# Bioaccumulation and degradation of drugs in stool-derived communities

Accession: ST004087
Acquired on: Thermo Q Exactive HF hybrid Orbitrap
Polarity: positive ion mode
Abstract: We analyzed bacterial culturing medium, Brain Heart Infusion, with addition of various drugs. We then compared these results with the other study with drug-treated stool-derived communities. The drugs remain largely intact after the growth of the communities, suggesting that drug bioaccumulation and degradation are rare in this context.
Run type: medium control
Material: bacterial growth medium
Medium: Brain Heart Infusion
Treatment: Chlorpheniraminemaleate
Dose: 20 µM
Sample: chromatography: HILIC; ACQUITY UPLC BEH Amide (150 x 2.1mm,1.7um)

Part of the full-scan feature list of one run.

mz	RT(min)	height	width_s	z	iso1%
184.0717	2.72	2.5e6	2	-	-
337.1607	2.72	1.4e6	3	-	-
381.1871	2.72	1.3e6	4	-	-
368.2295	2.72	1.1e6	2	-	-
288.1555	2.72	9.7e5	2	-	-
297.1083	2.72	8.9e5	2	-	-
421.2554	2.72	8.4e5	3	-	-
545.2359	2.72	8.0e5	2	-	-
296.1243	2.72	6.2e5	2	-	-
272.1243	2.72	5.7e5	2	-	-
260.1245	2.72	5.7e5	2	-	-
143.0816	2.72	5.4e5	2	-	-
413.2028	2.72	4.9e5	3	-	-
227.1391	2.72	4.8e5	4	-	-
577.3353	2.72	4.8e5	2	-	-
382.1607	2.72	4.3e5	4	-	-
461.2238	2.72	4.0e5	5	-	-
513.3031	2.72	3.3e5	2	-	-
813.4357	2.73	4.4e6	3	1	37
304.1504	2.73	3.8e6	4	1	13
134.0813	2.73	2.1e6	2	-	-
571.3087	2.73	2.0e6	2	1	36
488.2878	2.73	1.5e6	3	1	36
95.0607	2.73	1.4e6	3	-	-
422.2131	2.73	1.2e6	4	-	-
359.1926	2.73	1.1e6	3	-	-
458.2245	2.73	1.0e6	3	-	-
501.2668	2.73	9.7e5	6	-	-
409.2195	2.73	7.4e5	2	-	-
471.2562	2.73	7.2e5	7	-	-
327.1663	2.73	7.2e5	7	-	-
152.0568	2.73	5.9e5	2	-	-
835.4173	2.73	5.6e5	2	-	-
274.1520	2.73	4.5e5	5	-	-
472.2040	2.73	3.8e5	3	-	-
430.2297	2.74	3.8e6	3	1	19
390.1871	2.74	3.4e6	2	1	12
244.6471	2.74	2.9e6	2	2	30
320.1817	2.74	2.4e6	2	-	-
528.2662	2.74	1.9e6	3	1	33
301.1506	2.74	1.8e6	3	-	-
662.3256	2.74	1.6e6	3	1	29
450.2561	2.74	1.4e6	3	-	-
284.1968	2.74	1.1e6	2	-	-
868.4043	2.74	8.6e5	2	1	35
282.1814	2.74	7.9e5	2	-	-
387.1510	2.74	6.5e5	2	-	-
515.2830	2.74	6.4e5	7	-	-
424.1927	2.74	5.3e5	2	-	-
609.2279	2.74	5.2e5	2	-	-
457.3215	2.74	4.4e5	6	-	-
357.1770	2.74	3.4e6	2	1	19
91.5521	2.74	2.3e6	2	-	-
110.0715	2.74	1.9e6	3	-	-
212.1757	2.74	1.9e6	2	-	-
91.5540	2.74	1.5e6	2	-	-
251.1502	2.74	1.3e6	3	-	-
416.2867	2.74	1.2e6	5	1	28
559.3272	2.74	1.1e6	4	1	34
516.2666	2.74	1.1e6	3	-	-
338.1348	2.74	7.3e5	2	-	-
406.1822	2.74	4.6e5	3	-	-
224.1128	2.74	4.5e5	4	-	-
223.1555	2.74	4.4e5	2	-	-
239.1137	2.74	4.4e5	11	-	-
269.1243	2.74	4.4e5	5	-	-
234.1238	2.74	4.4e5	2	-	-
567.2748	2.74	4.1e5	2	-	-
91.8030	2.74	3.8e5	2	-	-
280.1673	2.74	3.8e5	3	-	-
310.1398	2.75	2.7e6	2	-	-
157.0972	2.75	1.8e6	3	-	-
595.3200	2.75	1.8e6	2	1	24
129.1023	2.75	1.3e6	3	-	-
478.2300	2.75	1.3e6	3	1	26
316.1504	2.75	1.2e6	3	-	-
275.1351	2.75	1.1e6	2	-	-
64.7019	2.75	8.5e5	2	-	-
284.1219	2.75	8.0e5	3	-	-
393.2498	2.75	7.7e5	3	-	-
430.3024	2.75	7.1e5	9	-	-
386.2031	2.75	6.6e5	4	-	-
288.1664	2.75	5.1e5	4	-	-
322.1430	2.75	4.8e5	3	-	-
475.2520	2.75	4.6e5	4	-	-
377.2215	2.75	4.6e5	2	-	-
264.1014	2.75	4.4e5	2	-	-
64.7029	2.75	4.2e5	2	-	-
354.0790	2.75	3.9e5	2	-	-
145.5788	2.75	3.5e5	2	-	-
661.2859	2.75	3.4e5	2	-	-
359.2652	2.76	3.8e6	6	1	18
573.3143	2.76	2.3e6	2	1	32
231.1107	2.76	1.6e6	2	-	-
263.1138	2.76	1.4e6	2	-	-
543.2770	2.76	1.2e6	2	1	31
361.2083	2.76	1.1e6	6	-	-
459.2199	2.76	9.6e5	2	-	-
375.2390	2.76	9.3e5	2	-	-
218.1137	2.76	7.1e5	5	-	-
279.1452	2.76	7.1e5	2	-	-
562.2720	2.76	6.8e5	3	-	-
242.1248	2.76	6.8e5	2	-	-
295.2495	2.76	6.6e5	2	-	-
265.1296	2.76	5.9e5	3	-	-
638.4237	2.76	5.3e5	3	-	-
326.1348	2.76	5.0e5	2	-	-
496.7618	2.76	4.5e5	2	-	-
490.2510	2.76	3.7e5	6	-	-
502.3231	2.76	3.5e5	3	-	-
437.2507	2.76	3.0e6	5	1	24
345.2497	2.76	2.7e6	2	1	16
360.1499	2.76	2.2e6	2	-	-
687.3332	2.76	1.5e6	2	2	67
557.3659	2.76	1.5e6	3	1	30
124.0871	2.76	1.1e6	22	-	-
659.3355	2.76	9.4e5	2	-	-
179.1285	2.76	8.2e5	5	-	-
674.2990	2.76	5.8e5	2	-	-
654.8616	2.76	5.6e5	3	-	-
445.2290	2.76	4.7e5	2	-	-
363.1867	2.76	4.3e5	4	-	-
319.7154	2.76	3.6e5	2	-	-
334.1608	2.77	4.2e6	3	-	-
374.6886	2.77	3.9e6	2	2	76
142.0975	2.77	3.3e6	2	-	-
336.2281	2.77	3.3e6	2	1	18
368.2296	2.77	3.1e6	2	1	17
422.2495	2.77	2.1e6	2	-	-
233.1497	2.77	1.9e6	2	-	-
357.2496	2.77	1.7e6	4	1	21
304.1614	2.77	1.4e6	2	-	-
357.1879	2.77	1.3e6	2	-	-
287.1171	2.77	1.3e6	2	-	-
446.2242	2.77	1.1e6	2	-	-
499.2587	2.77	8.8e5	2	-	-
254.6478	2.77	8.3e5	2	-	-
385.2558	2.77	8.1e5	5	-	-
404.7553	2.77	5.9e5	2	-	-
193.1316	2.77	5.8e5	5	-	-
274.1763	2.77	5.2e5	2	-	-
253.1293	2.77	4.9e5	5	-	-
248.1132	2.77	4.7e5	3	-	-
647.3251	2.77	4.1e5	2	-	-
64.5266	2.78	4.4e6	1	-	-
149.0267	2.78	4.3e6	2	-	-
376.1716	2.78	2.8e6	5	1	18
253.0932	2.78	2.6e6	2	-	-
364.1614	2.78	2.5e6	2	-	-
383.2037	2.78	1.8e6	3	1	21
274.0919	2.78	1.8e6	3	-	-
653.3617	2.78	1.5e6	2	1	30
188.0352	2.78	1.4e6	2	-	-
722.3174	2.78	1.2e6	3	1	45
180.0865	2.78	1.1e6	3	-	-
432.2078	2.78	1.1e6	2	-	-
170.1652	2.78	9.0e5	2	-	-
303.1453	2.78	8.3e5	2	-	-
334.1437	2.78	7.5e5	2	-	-
454.1932	2.78	6.9e5	2	-	-
75.0267	2.78	6.7e5	2	-	-
167.0527	2.78	6.3e5	2	-	-
368.1457	2.78	5.2e5	2	-	-
85.0764	2.78	4.6e5	2	-	-
241.1295	2.78	4.6e5	4	-	-
174.1035	2.78	4.2e5	2	-	-
129.1387	2.78	3.7e5	2	-	-
340.1978	2.78	3.7e6	3	1	20
231.0977	2.78	2.1e6	2	-	-
502.2510	2.78	1.5e6	2	-	-
361.1980	2.78	1.3e6	3	-	-
487.2161	2.78	1.2e6	2	-	-
345.1767	2.78	1.1e6	6	-	-
502.2159	2.78	5.1e5	2	-	-
230.1861	2.79	3.5e6	3	-	-
263.1061	2.79	2.6e6	2	-	-
656.3799	2.79	2.5e6	3	1	35
389.2032	2.79	2.4e6	3	-	-
328.6936	2.79	1.6e6	2	2	33
198.1235	2.79	1.5e6	2	-	-
265.0849	2.79	1.3e6	3	-	-
612.3005	2.79	1.2e6	1	-	-
693.2491	2.79	9.6e5	2	-	-
296.0656	2.79	8.4e5	2	-	-
423.2599	2.79	7.9e5	3	-	-
424.2190	2.79	7.6e5	3	-	-
333.1656	2.79	6.8e5	3	-	-
467.2617	2.79	6.7e5	5	-	-
523.2263	2.79	6.0e5	1	-	-
61.0402	2.79	5.4e5	6	-	-
259.1073	2.80	4.3e6	2	-	-
184.0733	2.80	3.5e6	2	-	-
519.2291	2.80	2.2e6	2	-	-
125.0001	2.80	2.2e6	2	-	-
545.3082	2.80	2.1e6	2	-	-
477.2194	2.80	1.9e6	2	-	-
64.7776	2.80	1.3e6	2	-	-
650.3677	2.80	1.1e6	2	-	-
98.9847	2.80	1.1e6	1	-	-
573.2882	2.80	9.6e5	3	-	-
64.7787	2.80	9.5e5	2	-	-
586.2846	2.80	7.2e5	1	-	-
433.1929	2.80	6.7e5	3	-	-
780.4971	2.80	6.0e5	3	-	-
136.0618	2.80	5.6e5	9	-	-
404.2140	2.80	5.5e5	8	-	-
303.1547	2.80	4.4e5	3	-	-
551.2855	2.80	1.9e6	1	-	-
252.1709	2.80	1.9e6	3	-	-
329.1820	2.80	1.8e6	3	-	-
325.0430	2.80	1.4e6	3	-	-
259.2750	2.80	1.3e6	2	-	-
256.9529	2.80	1.2e6	3	-	-
608.2957	2.80	1.1e6	3	-	-
227.1027	2.80	1.1e6	4	-	-
289.1507	2.80	9.6e5	7	-	-
440.2251	2.80	9.0e5	2	-	-
226.1549	2.80	8.7e5	3	-	-
423.2351	2.80	7.1e5	6	-	-
316.1631	2.80	5.7e5	3	-	-
447.2086	2.80	3.5e5	7	-	-
109.0689	2.81	2.9e6	2	-	-
333.1919	2.81	2.7e6	3	-	-
239.1392	2.81	1.2e6	3	-	-
83.0608	2.81	1.1e6	2	-	-
61.0317	2.81	9.6e5	2	-	-
245.1262	2.81	8.3e5	1	-	-
415.2270	2.81	7.8e5	3	-	-
61.0326	2.81	6.8e5	2	-	-
292.1501	2.81	6.6e5	5	-	-
430.2773	2.81	5.0e5	6	-	-
299.6993	2.81	4.0e5	3	-	-
63.2043	2.81	4.0e5	2	-	-
63.0638	2.81	3.8e5	2	-	-
319.1400	2.81	2.2e6	2	-	-
588.2985	2.81	1.9e6	2	-	-
302.1349	2.81	1.8e6	2	-	-
431.2136	2.81	1.7e6	8	-	-
390.1979	2.81	1.5e6	1	-	-
606.2616	2.81	9.1e5	2	-	-
531.2773	2.81	6.4e5	4	-	-
72.0499	2.81	5.7e5	5	-	-
72.0511	2.81	4.8e5	5	-	-
362.1558	2.82	2.5e6	3	-	-
436.2403	2.82	1.7e6	2	-	-
199.0826	2.82	1.5e6	2	-	-
428.2868	2.82	1.3e6	5	1	33
274.1397	2.82	1.3e6	6	-	-
248.1241	2.82	1.3e6	4	-	-
398.2042	2.82	1.1e6	2	-	-
192.0866	2.82	1.1e6	4	-	-
387.1988	2.82	1.1e6	2	-	-
155.0428	2.82	9.5e5	2	-	-
504.2297	2.82	9.0e5	1	-	-
74.0241	2.82	8.9e5	4	-	-
408.1978	2.82	8.5e5	5	-	-
150.0761	2.82	7.8e5	2	-	-
647.3613	2.82	7.3e5	2	-	-
65.0485	2.82	7.2e5	5	-	-
65.0495	2.82	6.6e5	5	-	-
359.1563	2.82	6.5e5	2	-	-
395.2289	2.82	6.5e5	4	-	-
98.0240	2.82	6.5e5	2	-	-
239.1504	2.82	6.1e5	2	-	-
70.0293	2.82	6.0e5	2	-	-
346.1611	2.82	5.5e5	2	-	-
261.1939	2.82	5.4e5	4	-	-
486.2328	2.82	5.2e5	2	-	-
476.2356	2.82	5.2e5	5	-	-
63.2592	2.82	4.2e5	2	-	-
114.0664	2.82	3.5e5	7	-	-
188.1757	2.83	4.1e6	2	-	-
282.1183	2.83	2.8e6	4	-	-
385.1289	2.83	2.7e6	2	-	-
389.2506	2.83	2.5e6	3	-	-
151.0793	2.83	2.4e6	2	-	-
201.0870	2.83	2.4e6	2	-	-
620.2775	2.83	2.1e6	2	-	-
678.3204	2.83	2.0e6	2	1	37
275.1251	2.83	1.8e6	3	-	-
343.1726	2.83	1.6e6	2	-	-
453.2456	2.83	1.6e6	3	-	-
162.0761	2.83	1.4e6	4	-	-
393.2247	2.83	1.3e6	2	-	-
149.0576	2.83	1.3e6	2	-	-
402.2712	2.83	1.2e6	3	-	-
419.1774	2.83	1.2e6	3	-	-
85.0288	2.83	9.7e5	2	-	-
370.2085	2.83	9.3e5	8	-	-
299.1004	2.83	9.1e5	2	-	-
131.0340	2.83	9.0e5	1	-	-
412.2190	2.83	7.7e5	3	-	-
186.1237	2.83	6.8e5	2	-	-
417.1981	2.83	6.3e5	3	-	-
243.1704	2.83	5.8e5	2	-	-
171.0764	2.83	5.7e5	2	-	-
483.2567	2.83	5.6e5	2	-	-
377.2214	2.83	5.5e5	2	-	-
374.1555	2.83	5.3e5	2	-	-
367.1720	2.83	4.2e5	2	-	-
352.1978	2.83	3.6e5	2	-	-
159.0764	2.83	4.6e6	4	-	-
359.2402	2.83	4.0e6	4	-	-
238.1550	2.83	2.6e6	2	-	-
566.2936	2.83	2.4e6	2	1	24
373.2557	2.83	1.3e6	4	-	-
189.0870	2.83	1.1e6	2	-	-
359.1924	2.83	9.9e5	2	-	-
218.1863	2.83	9.6e5	2	-	-
388.2190	2.83	7.0e5	3	-	-
454.2366	2.83	5.7e5	2	-	-
422.2400	2.83	5.2e5	2	-	-
478.2681	2.83	4.6e5	2	-	-
301.1506	2.84	3.0e6	2	-	-
283.6503	2.84	2.2e6	2	2	27
131.1292	2.84	1.9e6	2	-	-
364.1535	2.84	1.6e6	2	-	-
198.0526	2.84	1.2e6	2	-	-
354.2136	2.84	8.5e5	2	-	-
371.2402	2.84	6.9e5	2	-	-
599.8570	2.84	6.7e5	2	-	-
460.3129	2.84	6.1e5	6	-	-
264.1080	2.84	5.7e5	5	-	-
254.1500	2.84	4.5e5	3	-	-
326.1823	2.85	4.6e6	2	1	17
454.3025	2.85	3.1e6	3	1	29
458.2244	2.85	2.6e6	2	1	21
204.0979	2.85	2.6e6	2	-	-
212.1394	2.85	1.5e6	2	-	-
447.2274	2.85	1.5e6	2	2	53
415.1936	2.85	1.4e6	2	-	-
408.2345	2.85	1.3e6	3	-	-
379.2086	2.85	1.3e6	2	-	-
365.2184	2.85	8.9e5	4	-	-
312.1666	2.85	7.5e5	2	-	-
189.1234	2.85	7.0e5	3	-	-
272.1968	2.85	6.1e5	4	-	-
434.2247	2.85	6.1e5	3	-	-
171.1492	2.85	5.6e5	8	-	-
374.2039	2.85	5.5e5	3	-	-
228.1706	2.85	5.4e5	4	-	-
488.3076	2.85	5.2e5	6	-	-
99.3034	2.85	5.1e5	2	-	-
391.1824	2.85	5.0e5	5	-	-
264.1686	2.85	4.8e5	3	-	-
144.1019	2.85	4.5e5	2	-	-
99.3054	2.85	4.2e5	2	-	-
272.1241	2.85	3.8e5	2	-	-
644.3071	2.85	4.5e6	2	1	32
170.0924	2.85	4.4e6	2	-	-
723.3645	2.85	3.7e6	2	3	83
341.2182	2.85	3.5e6	2	1	12
274.2125	2.85	3.4e6	2	-	-
713.4192	2.85	2.4e6	2	1	43
227.6548	2.85	2.4e6	2	2	18
315.1661	2.85	2.4e6	2	-	-
213.1710	2.85	2.1e6	2	-	-
511.2505	2.85	2.0e6	2	1	20
343.2341	2.85	1.7e6	4	-	-
403.2301	2.85	1.7e6	8	-	-
211.1078	2.85	1.5e6	2	-	-
278.1348	2.85	1.5e6	3	-	-
446.2247	2.85	1.2e6	2	-	-
533.2666	2.85	1.1e6	3	2	59
428.2141	2.85	1.1e6	3	-	-
649.8636	2.85	8.6e5	2	-	-
442.2773	2.85	8.4e5	7	-	-
131.3327	2.85	7.6e5	3	-	-
164.1288	2.85	7.3e5	2	-	-
427.2299	2.85	6.3e5	4	-	-
372.1880	2.85	6.0e5	6	-	-
137.6099	2.85	5.9e5	2	-	-
458.2971	2.85	5.7e5	5	-	-
131.3358	2.85	5.2e5	3	-	-
468.2932	2.85	4.3e5	2	-	-
385.7212	2.85	4.2e5	2	-	-
473.3089	2.85	3.8e5	4	-	-
283.1219	2.85	3.7e5	2	-	-
355.7134	2.85	3.7e5	2	-	-
387.1872	2.86	1.9e6	2	-	-
502.2985	2.86	1.4e6	2	-	-
519.2932	2.86	1.3e6	2	-	-
351.2028	2.86	1.2e6	2	-	-
319.1500	2.86	1.1e6	2	-	-
679.6843	2.86	7.5e5	2	3	158
157.1336	2.86	5.8e5	3	-	-
507.2687	2.86	5.8e5	2	2	79
268.1655	2.86	5.2e5	3	-	-
582.2880	2.86	4.2e5	2	-	-
626.3147	2.86	3.3e5	2	-	-
252.1078	2.87	3.8e6	5	1	11
428.2617	2.87	2.4e6	2	1	21
463.2036	2.87	2.3e6	3	1	18
442.7476	2.87	2.3e6	3	2	42
443.2179	2.87	1.9e6	3	2	44
234.0973	2.87	1.9e6	6	-	-
348.0704	2.87	1.7e6	2	-	-
450.2570	2.87	1.2e6	3	-	-
409.2201	2.87	1.0e6	4	-	-
288.2277	2.87	9.8e5	2	-	-
